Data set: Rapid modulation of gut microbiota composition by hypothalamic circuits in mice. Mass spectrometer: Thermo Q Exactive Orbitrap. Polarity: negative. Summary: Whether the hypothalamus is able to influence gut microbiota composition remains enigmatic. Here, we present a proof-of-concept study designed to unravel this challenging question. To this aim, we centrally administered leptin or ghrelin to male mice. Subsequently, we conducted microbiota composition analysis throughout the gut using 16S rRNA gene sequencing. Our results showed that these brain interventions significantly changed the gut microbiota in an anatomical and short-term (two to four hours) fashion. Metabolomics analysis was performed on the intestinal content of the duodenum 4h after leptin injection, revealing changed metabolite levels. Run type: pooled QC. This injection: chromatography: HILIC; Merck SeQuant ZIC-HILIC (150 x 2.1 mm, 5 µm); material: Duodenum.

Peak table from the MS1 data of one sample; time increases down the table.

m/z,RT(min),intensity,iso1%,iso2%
71.7951,5.64,2.9e4,-,-
515.3041,5.69,6.4e5,-,-
128.5744,5.75,4.5e5,-,-
128.8251,5.75,1.1e5,-,-
271.1275,5.75,7.9e4,-,-
513.9613,5.75,6.5e4,-,-
473.1452,5.80,1.9e5,-,-
408.0903,5.80,1.2e5,-,-
556.3325,5.80,7.5e4,-,-
513.9804,5.80,7.5e4,-,-
80.9654,5.85,2.0e5,-,-
188.0360,5.85,3.3e4,-,-
286.0024,5.91,4.8e5,-,-
182.9978,5.91,2.4e5,-,-
526.2470,5.91,2.4e4,-,-
128.0705,5.96,2.3e5,-,-
508.2216,6.02,2.2e5,-,-
336.1121,6.02,6.0e4,-,-
172.0275,6.02,5.2e4,-,-
150.9925,6.02,4.3e4,-,-
116.0366,6.02,3.5e4,-,-
91.0216,6.02,3.5e4,-,-
151.9998,6.02,2.9e4,-,-
160.8430,6.07,5.4e5,-,-
162.8402,6.07,5.2e5,-,-
231.9319,6.07,3.9e5,-,-
182.9825,6.07,3.2e5,-,-
144.9929,6.07,2.8e5,-,-
173.0099,6.07,2.4e5,-,-
211.0020,6.07,2.1e5,-,-
129.0206,6.07,2.0e5,-,-
169.0516,6.07,1.7e5,-,-
238.0205,6.07,1.6e5,-,-
229.0833,6.07,1.6e5,-,-
119.0362,6.07,1.5e5,-,-
90.9802,6.07,1.4e5,-,-
245.9839,6.07,9.8e4,-,-
134.8959,6.07,9.1e4,-,-
99.0096,6.07,8.4e4,-,-
183.0050,6.07,7.8e4,-,-
190.9293,6.07,6.5e4,-,-
140.0365,6.07,6.4e4,-,-
72.9933,6.07,5.5e4,-,-
204.0340,6.07,5.5e4,-,-
165.0314,6.07,5.1e4,-,-
111.0101,6.07,5.0e4,-,-
91.0145,6.07,4.7e4,-,-
136.0164,6.07,4.6e4,-,-
159.0674,6.07,4.4e4,-,-
91.0179,6.07,3.8e4,-,-
139.0049,6.07,3.8e4,-,-
134.0372,6.07,3.8e4,-,-
237.0075,6.07,3.6e4,-,-
191.9947,6.07,3.4e4,-,-
228.9018,6.07,3.4e4,-,-
116.9299,6.07,3.4e4,-,-
239.0442,6.12,6.5e5,-,-
134.8663,6.12,6.1e5,-,-
146.0293,6.12,4.4e5,-,-
528.2625,6.12,3.6e5,30,-
173.0576,6.12,3.5e5,-,-
149.0465,6.12,3.2e5,-,-
136.8644,6.12,3.0e5,-,-
83.0255,6.12,1.8e5,-,-
229.0056,6.12,1.5e5,-,-
208.0289,6.12,1.4e5,-,-
96.0099,6.12,1.3e5,-,-
338.1282,6.12,7.8e4,-,-
191.0201,6.12,7.3e4,-,-
138.0320,6.12,7.2e4,-,-
212.9995,6.12,7.0e4,-,-
124.0164,6.12,7.0e4,-,-
158.9921,6.12,6.7e4,-,-
171.1037,6.12,6.6e4,-,-
138.0209,6.12,6.4e4,-,-
177.0413,6.12,6.1e4,-,-
100.0049,6.12,5.8e4,-,-
140.0114,6.12,5.6e4,-,-
84.0096,6.12,5.5e4,-,-
82.9465,6.12,5.5e4,-,-
126.0209,6.12,5.1e4,-,-
109.0419,6.12,4.4e4,-,-
138.8613,6.12,4.2e4,-,-
126.9063,6.12,4.1e4,-,-
164.0477,6.12,4.0e4,-,-
150.0362,6.12,3.9e4,-,-
161.0467,6.12,3.9e4,-,-
117.0571,6.12,3.8e4,-,-
96.9610,6.12,3.7e4,-,-
142.9997,6.12,3.7e4,-,-
134.0483,6.12,3.5e4,-,-
159.0322,6.12,2.9e4,-,-
153.0315,6.12,2.9e4,-,-
160.8978,6.12,2.2e4,-,-
178.0269,6.12,2.0e4,-,-
718.3611,6.18,6.7e5,45,-
498.2895,6.18,2.0e5,23,-
706.3134,6.18,1.7e5,29,-
170.9436,6.18,1.3e5,-,-
175.0032,6.18,4.2e4,-,-
